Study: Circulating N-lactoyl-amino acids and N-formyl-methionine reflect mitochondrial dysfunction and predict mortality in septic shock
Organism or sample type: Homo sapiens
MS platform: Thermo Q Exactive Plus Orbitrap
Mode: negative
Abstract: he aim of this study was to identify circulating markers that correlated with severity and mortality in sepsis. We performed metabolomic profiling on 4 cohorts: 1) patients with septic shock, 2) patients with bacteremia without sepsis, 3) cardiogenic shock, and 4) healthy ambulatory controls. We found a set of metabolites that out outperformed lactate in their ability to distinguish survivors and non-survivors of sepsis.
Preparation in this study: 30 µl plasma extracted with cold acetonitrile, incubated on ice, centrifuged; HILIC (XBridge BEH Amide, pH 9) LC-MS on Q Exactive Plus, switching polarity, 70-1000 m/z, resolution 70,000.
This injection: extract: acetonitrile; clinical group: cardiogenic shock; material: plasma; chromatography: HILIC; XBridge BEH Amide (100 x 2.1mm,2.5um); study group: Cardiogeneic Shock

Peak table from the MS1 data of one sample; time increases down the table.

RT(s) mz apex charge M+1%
356 124.998 1.7e5 - -
357 318.068 4.7e5 - -
357 258.047 3.8e5 - -
357 270.107 3.6e5 - -
357 176.044 2.6e5 - -
357 79.451 2.5e5 - -
357 340.051 2.4e5 - -
357 400.072 2.3e5 - -
357 616.997 2.2e5 - -
357 422.053 1.8e5 - -
357 126.017 1.5e5 - -
358 517.060 7.9e5 - -
358 432.048 7.2e5 - -
358 599.064 5.4e5 - -
358 514.050 4.6e5 - -
358 211.030 4.1e5 - -
358 681.067 3.4e5 - -
358 596.054 3.1e5 - -
358 183.064 1.3e5 - -
359 222.062 4.9e5 - -
359 377.055 3.5e5 - -
359 293.034 2.3e5 - -
359 215.010 1.7e5 - -
360 295.052 6.0e5 - -
360 321.080 2.6e5 - -
361 141.039 4.8e5 - -
361 459.059 3.6e5 - -
361 223.005 3.5e5 - -
361 113.036 2.0e5 - -
361 701.022 1.7e5 - -
361 114.020 1.5e5 - -
363 275.039 7.9e5 - -
363 237.049 6.2e5 - -
363 108.007 2.0e5 - -
364 118.041 1.9e5 - -
364 123.026 1.5e5 - -
365 204.971 2.9e5 - -
365 290.023 2.6e5 - -
365 329.988 2.2e5 - -
365 720.951 1.6e5 - -
365 305.085 1.5e5 - -
366 140.999 9.1e5 - -
366 119.017 9.1e5 - -
366 455.128 8.1e5 - -
366 228.049 8.0e5 - -
366 420.098 7.3e5 - -
366 332.034 6.4e5 - -
366 179.038 6.0e5 - -
366 332.084 3.8e5 - -
366 502.101 3.7e5 - -
366 414.087 3.1e5 - -
366 185.076 2.8e5 - -
366 496.040 2.5e5 - -
367 341.109 5.8e5 - -
367 183.014 3.2e5 - -
367 221.067 2.6e5 - -
367 150.056 2.0e5 - -
367 681.459 2.0e5 - -
367 413.170 1.7e5 - -
367 101.011 1.3e5 - -
367 516.952 1.3e5 - -
368 140.993 9.5e5 - -
368 532.983 8.9e5 - -
368 368.977 5.4e5 - -
368 938.946 2.0e5 - -
368 328.000 1.7e5 - -
369 450.980 7.1e5 - -
369 411.991 5.7e5 - -
369 70.339 4.6e5 - -
369 553.013 3.6e5 - -
369 751.481 3.2e5 - -
369 606.971 3.2e5 - -
369 79.451 2.7e5 - -
369 763.462 2.5e5 2 82
369 133.014 2.3e5 - -
369 247.985 1.7e5 - -
369 70.451 1.0e5 - -
369 90.019 8.2e4 - -
371 598.955 5.1e5 - -
371 885.964 4.1e5 - -
371 504.972 3.9e5 - -
371 628.477 3.4e5 - -
371 845.966 2.6e5 - -
371 897.508 2.5e5 - -
371 659.002 2.4e5 - -
371 741.956 2.3e5 - -
371 648.474 2.1e5 - -
371 140.009 2.0e5 - -
371 815.943 2.0e5 - -
371 280.979 1.8e5 - -
372 387.052 1.1e6 - -
372 709.979 1.1e6 - -
372 780.000 1.0e6 - -
372 305.047 6.2e5 - -
372 469.064 5.7e5 - -
372 669.479 5.6e5 - -
372 76.257 4.5e5 - -
372 838.043 4.3e5 - -
372 387.060 4.1e5 - -
372 914.985 3.9e5 - -
372 81.991 3.5e5 - -
372 155.033 3.4e5 - -
372 96.759 2.7e5 - -
372 722.461 2.6e5 - -
372 955.987 2.3e5 - -
372 331.000 1.9e5 - -
372 636.493 1.7e5 - -
372 117.259 1.5e5 - -
373 832.984 7.6e5 - -
373 616.497 5.7e5 - -
373 657.498 5.3e5 - -
373 862.003 5.1e5 - -
373 140.108 4.3e5 - -
373 809.022 4.0e5 - -
373 676.993 3.9e5 - -
373 686.017 3.7e5 - -
373 97.027 3.4e5 - -
373 833.485 2.1e5 - -
373 82.114 1.9e5 - -
373 886.467 1.9e5 - -
374 961.047 1.1e6 - -
374 223.011 1.0e6 - -
374 762.961 9.5e5 - -
374 791.982 9.0e5 - -
374 70.340 8.5e5 - -
374 452.014 8.0e5 - -
374 586.974 7.8e5 2 40
374 768.021 5.6e5 - -
374 594.990 5.6e5 2 48
374 533.992 5.1e5 - -
374 537.016 4.7e5 - -
374 635.992 4.6e5 - -
374 860.995 4.5e5 - -
374 698.500 4.2e5 - -
374 534.017 4.1e5 - -
374 647.972 4.1e5 - -
374 79.451 4.1e5 - -
374 884.956 3.2e5 - -
374 553.988 3.0e5 - -
374 673.028 2.9e5 - -
374 73.002 2.9e5 - -
374 850.023 2.9e5 - -
374 967.967 2.7e5 - -
374 780.503 2.6e5 - -
374 616.019 2.5e5 - -
374 966.958 2.2e5 - -
374 897.945 2.2e5 - -
374 126.006 2.0e5 - -
374 691.193 1.4e5 - -
374 534.493 1.3e5 - -
375 141.037 1.0e6 - -
375 696.989 9.5e5 - -
375 680.957 8.8e5 - -
375 778.992 7.7e5 - -
375 688.973 4.7e5 - -
375 803.962 4.5e5 2 58
375 545.973 4.5e5 - -
375 141.935 4.4e5 - -
375 113.993 3.2e5 - -
376 413.171 1.0e6 - -
376 141.075 4.6e5 - -
377 401.130 1.1e6 - -
377 341.109 1.0e6 - -
377 241.081 9.7e5 - -
377 663.047 7.4e5 - -
377 117.019 7.2e5 - -
377 166.984 6.0e5 - -
377 621.036 5.1e5 - -
377 261.059 4.3e5 - -
377 113.024 3.3e5 - -
377 221.067 2.6e5 - -
377 687.008 2.0e5 - -
377 113.036 1.8e5 - -
377 357.029 1.6e5 - -
377 117.056 9.5e4 - -
379 671.077 1.1e6 1 55
379 101.025 8.7e5 - -
379 146.046 8.4e5 - -
379 515.098 7.6e5 - -
379 693.059 7.4e5 - -
379 115.004 5.5e5 - -
379 351.009 3.7e5 - -
379 395.056 3.7e5 - -
379 431.023 3.1e5 - -
379 166.015 3.0e5 - -
379 203.104 2.2e5 - -
379 78.265 2.1e5 - -
379 150.056 1.4e5 - -
379 174.041 1.4e5 - -
379 102.056 8.3e4 - -
379 130.051 7.0e4 - -
380 147.030 7.6e5 - -
380 135.027 2.3e5 - -
380 122.025 2.2e5 - -
380 201.025 2.2e5 - -
380 117.016 2.1e5 - -
380 247.094 1.7e5 - -
380 376.118 1.0e5 - -
381 129.019 8.4e5 - -
381 174.012 9.7e4 - -
